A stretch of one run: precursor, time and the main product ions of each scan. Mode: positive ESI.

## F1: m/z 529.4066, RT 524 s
243.133	5
529.406	100

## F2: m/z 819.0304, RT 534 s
111.116	28
133.085	43
177.113	29
188.103	31
221.139	26
333.190	19
816.050	37
816.553	42
817.050	29
819.032	100

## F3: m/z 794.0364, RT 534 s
133.085	98
144.078	39
166.090	32
177.112	94
221.134	35
283.177	36
333.190	28
791.556	38
792.060	89
794.032	100

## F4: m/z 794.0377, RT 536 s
133.086	100
144.075	17
166.090	21
177.110	40
221.140	22
377.216	19
421.242	20
791.561	33
792.058	24
794.039	59

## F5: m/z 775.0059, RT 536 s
133.086	11
144.074	7
166.091	7
177.111	10
333.193	5
427.304	5
772.026	32
772.526	35
773.025	23
775.005	100

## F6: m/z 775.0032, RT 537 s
133.085	12
144.079	8
177.114	12
283.177	8
377.210	11
385.372	7
772.025	28
772.523	39
773.026	20
775.003	100

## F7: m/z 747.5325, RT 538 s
133.087	94
144.076	24
166.088	44
177.111	83
221.134	33
327.203	19
333.188	27
377.213	17
739.514	21
747.533	100

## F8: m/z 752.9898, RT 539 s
133.084	8
144.078	6
177.113	10
188.105	6
377.211	7
422.242	6
750.009	41
750.512	41
751.013	19
752.990	100

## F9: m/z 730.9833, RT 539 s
133.085	14
177.110	18
221.138	6
283.173	5
377.212	4
421.240	5
727.997	42
728.499	42
729.003	27
730.978	100

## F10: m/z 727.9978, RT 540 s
133.085	28
144.075	7
177.111	20
221.138	10
283.173	7
377.211	9
717.007	7
725.521	39
726.020	26
727.998	100

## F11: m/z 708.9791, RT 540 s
133.085	29
177.110	26
188.102	10
221.138	14
243.149	8
377.217	13
698.470	9
705.982	100
706.484	93
706.984	37

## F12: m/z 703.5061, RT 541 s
133.085	100
144.075	19
177.112	66
188.103	21
221.136	23
283.176	37
333.183	31
510.485	19
697.967	25
703.505	80

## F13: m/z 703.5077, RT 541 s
133.085	53
177.112	61
188.101	11
221.137	14
283.176	21
333.183	13
377.216	14
694.993	18
697.974	13
703.508	100

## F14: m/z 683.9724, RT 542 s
133.086	40
177.112	37
243.150	15
327.200	12
333.191	12
385.369	13
675.452	12
681.496	34
681.995	30
683.972	100

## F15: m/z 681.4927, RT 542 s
133.086	100
144.077	30
177.111	39
221.139	23
377.214	31
463.249	13
672.979	31
673.477	14
675.453	27
681.493	88

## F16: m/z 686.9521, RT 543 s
133.085	10
144.076	4
166.089	4
177.112	9
377.214	4
675.460	4
683.971	58
684.473	42
684.975	26
686.951	100

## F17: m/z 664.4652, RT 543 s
133.085	73
177.112	67
221.138	32
265.163	31
283.172	30
385.368	32
578.284	33
661.956	100
662.461	97
662.958	41

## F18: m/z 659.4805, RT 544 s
133.085	66
175.096	12
177.113	48
188.104	15
283.173	15
377.214	13
650.965	19
651.469	18
651.973	15
659.480	100

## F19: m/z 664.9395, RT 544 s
133.085	7
177.112	10
221.140	4
377.211	4
653.445	7
653.946	6
661.959	43
662.461	34
662.959	23
664.938	100

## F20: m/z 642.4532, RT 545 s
133.086	100
177.111	62
178.113	31
221.142	24
239.151	27
385.364	31
421.241	24
639.946	54
640.460	48
640.947	28

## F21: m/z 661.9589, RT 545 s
133.086	36
166.088	8
177.112	22
333.187	8
377.214	8
651.469	8
653.448	9
659.480	32
659.982	33
661.959	100

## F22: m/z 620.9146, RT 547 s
133.086	14
177.111	14
221.138	12
341.341	7
609.421	17
609.919	9
617.931	41
618.434	30
618.933	22
620.911	100

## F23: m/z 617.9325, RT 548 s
133.085	26
177.111	18
606.942	12
607.443	13
609.420	21
609.919	11
610.424	8
615.454	32
615.956	27
617.930	100

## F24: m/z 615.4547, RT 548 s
133.086	95
177.112	56
283.173	27
377.212	24
421.241	28
606.939	44
607.436	40
607.954	26
609.418	53
615.454	100

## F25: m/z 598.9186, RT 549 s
133.085	44
177.112	34
265.157	25
283.176	28
341.341	25
587.905	29
588.411	29
595.918	90
596.418	100
596.916	60

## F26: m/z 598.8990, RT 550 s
133.085	15
177.110	9
221.135	6
587.406	14
587.906	12
588.409	6
595.918	44
596.420	28
596.923	16
598.898	100

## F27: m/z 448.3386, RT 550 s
366.335	100
367.339	27
368.340	4
448.340	56

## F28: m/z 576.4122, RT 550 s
133.086	100
177.109	63
385.368	37
450.273	38
565.386	58
565.893	37
569.316	39
573.905	70
574.404	70
574.908	35

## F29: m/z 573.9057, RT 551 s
133.086	77
177.111	78
221.137	29
283.177	56
563.920	27
565.395	55
565.891	47
566.397	31
571.433	29
573.906	100

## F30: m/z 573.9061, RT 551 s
133.085	63
177.112	36
221.138	23
377.214	18
562.910	26
563.413	21
565.391	37
565.896	33
571.423	23
573.906	100

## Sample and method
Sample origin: Alcyonacea (coral)
Instrument: maXis 4G
Preparation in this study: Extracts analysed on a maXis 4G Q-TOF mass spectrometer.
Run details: material: coral extract; method: maXis 4G, LC-MS/MS
Title: SIO coral
Keywords: coral
